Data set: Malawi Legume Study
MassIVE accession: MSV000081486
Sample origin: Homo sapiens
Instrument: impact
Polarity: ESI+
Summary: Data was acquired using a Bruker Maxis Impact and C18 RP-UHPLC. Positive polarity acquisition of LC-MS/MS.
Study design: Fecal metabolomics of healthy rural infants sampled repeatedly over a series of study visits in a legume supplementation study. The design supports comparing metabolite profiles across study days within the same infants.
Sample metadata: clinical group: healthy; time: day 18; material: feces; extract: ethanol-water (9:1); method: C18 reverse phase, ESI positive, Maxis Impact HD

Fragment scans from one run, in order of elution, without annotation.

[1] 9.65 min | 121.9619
77.0411	97
82.9380	100
98.9493	50

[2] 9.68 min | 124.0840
83.0588	2
107.0568	1
113.8967	1
124.0870	100

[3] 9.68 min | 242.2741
85.1091	64
90.9759	32
107.9661	100
138.1303	46
158.9616	25
182.0519	26
185.0895	32
224.1424	29
233.8768	30
238.0061	28

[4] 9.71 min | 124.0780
83.0628	100
84.0792	35

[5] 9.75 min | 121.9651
95.0587	5
121.9653	100

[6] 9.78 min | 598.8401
90.9770	27
158.8910	10
158.9625	35
200.9590	7
200.9918	6
226.9513	100
235.1291	6
290.9671	6
294.9453	22
362.9242	46
429.0131	6
430.9174	22
462.8664	9
596.3801	9

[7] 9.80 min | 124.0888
82.0654	1
83.0585	1
124.0874	100

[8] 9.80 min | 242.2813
85.1012	100
90.9774	41
105.0049	36
107.9674	41
132.0011	34
172.9543	27
175.0197	27
175.9338	43

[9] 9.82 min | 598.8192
90.9779	9
140.9735	6
158.9613	21
200.9537	6
201.0250	6
226.9512	100
287.1415	6
362.9276	45
383.1078	6
430.9185	18
432.9231	6
439.9257	7
596.3817	6
596.8920	10

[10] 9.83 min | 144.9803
121.9661	100
131.9603	11
144.9811	23

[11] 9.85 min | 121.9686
121.9659	100
122.0729	12

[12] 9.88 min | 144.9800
121.9660	100
131.9603	11
144.9814	31

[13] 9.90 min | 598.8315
90.9835	14
132.9883	10
158.9653	45
198.9364	6
200.9490	6
226.9509	100
259.2213	6
294.9435	13
336.9368	6
362.9260	20
430.8814	8
430.9131	13
462.9117	8
532.0699	7

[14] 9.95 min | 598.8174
90.9766	20
158.9645	42
161.0244	5
200.1219	6
221.1465	5
226.9494	100
227.1718	5
227.9457	6
294.9376	12
336.9210	5
362.9242	22
382.9012	4
430.9143	19
504.9302	5

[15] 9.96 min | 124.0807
83.0625	100
84.0439	50

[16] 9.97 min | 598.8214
90.9760	10
158.9611	18
172.9784	5
190.9007	5
200.9561	6
226.9503	100
294.9366	23
330.3345	7
362.9249	29
394.8840	5

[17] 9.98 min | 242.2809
85.1029	60
90.9768	31
99.1174	35
100.0774	29
106.9492	36
107.9658	100
114.9563	31
130.9686	29
152.9619	25
157.0686	38
175.0313	35
184.0867	43

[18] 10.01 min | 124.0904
83.0626	2
107.0575	2
113.0792	2
124.0870	100

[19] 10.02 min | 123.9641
109.0914	18
123.9656	100

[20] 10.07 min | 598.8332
90.9723	15
158.9648	19
163.0341	6
184.8866	6
200.9532	10
226.9518	100
294.9422	38
302.8111	7
331.9505	7
339.8833	7
362.9287	33
363.9306	10
430.9146	14
595.5800	7

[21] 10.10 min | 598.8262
90.9802	13
120.9859	7
158.9644	35
191.9069	6
226.9519	100
227.9512	10
256.9180	4
294.9375	26
362.9225	24
394.8701	6
396.8758	6
410.9608	6
430.9140	20
595.3135	5

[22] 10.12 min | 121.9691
81.0620	6
90.9360	6
105.0692	6
121.9661	100

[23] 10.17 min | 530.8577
90.9773	7
158.9641	13
226.9521	100
362.9244	5

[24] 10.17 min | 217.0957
80.9471	87
82.9421	29
90.9779	100
148.9373	32

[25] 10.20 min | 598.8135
90.9780	26
158.9653	29
165.0694	6
226.9520	100
227.9563	9
294.9337	6
336.9347	12
343.0117	7
362.9277	33
368.9553	7
383.1313	5
408.9516	5
430.9204	13
550.2892	5

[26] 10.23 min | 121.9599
121.8683	7
121.9653	100
122.0929	16

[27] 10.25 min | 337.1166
90.9752	100
123.1148	51
183.9710	89
203.0521	49
235.1251	66
266.9809	80
269.1301	86

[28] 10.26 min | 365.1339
90.9771	100
158.9638	58
184.8322	5
226.2639	4
226.8641	8
226.8921	4
226.9518	93
227.9585	8
228.9583	7
234.1125	5
236.9449	5
250.9551	4
297.0753	4
365.1340	13

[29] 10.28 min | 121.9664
105.0693	6
121.9658	100

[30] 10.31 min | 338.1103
90.9774	42
132.9904	75
135.0013	37
158.9664	42
170.9388	30
180.0786	49
226.9534	32
235.1642	39
270.9840	28
272.9579	30
291.1115	40
338.1119	100

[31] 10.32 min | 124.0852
83.0625	3
84.0573	1
107.0583	1
110.0896	1
124.0872	100

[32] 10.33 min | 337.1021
132.9853	11
158.9635	8
175.1165	8
183.0819	7
200.9742	13
201.0064	8
201.0748	6
205.0808	6
209.0416	8
269.0042	6
298.1574	8
335.1836	8
337.1050	100

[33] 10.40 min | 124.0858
83.0625	4
84.0395	1
84.0570	1
124.0865	100

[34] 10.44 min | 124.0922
83.0607	100
107.0830	24

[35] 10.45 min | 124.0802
79.0541	27
83.0631	100
104.9696	63

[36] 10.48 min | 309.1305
90.9786	98
106.9411	61
107.9577	71
158.9673	100
172.9763	49
249.1152	41
251.0158	49
307.1519	83
307.1914	46

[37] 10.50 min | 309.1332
90.9784	7
97.1053	13
107.9688	15
163.0698	6
172.9804	11
179.0709	6
184.9703	6
214.1086	8
241.0566	8
251.1276	6
263.1202	6
307.1544	6
307.1871	8
309.1306	100

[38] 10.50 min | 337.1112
90.9762	53
183.0951	67
200.9496	90
202.9714	77
203.0318	80
226.9574	100
232.0733	100
235.1270	77
267.1811	67
268.9729	70
271.0229	77
279.1270	60
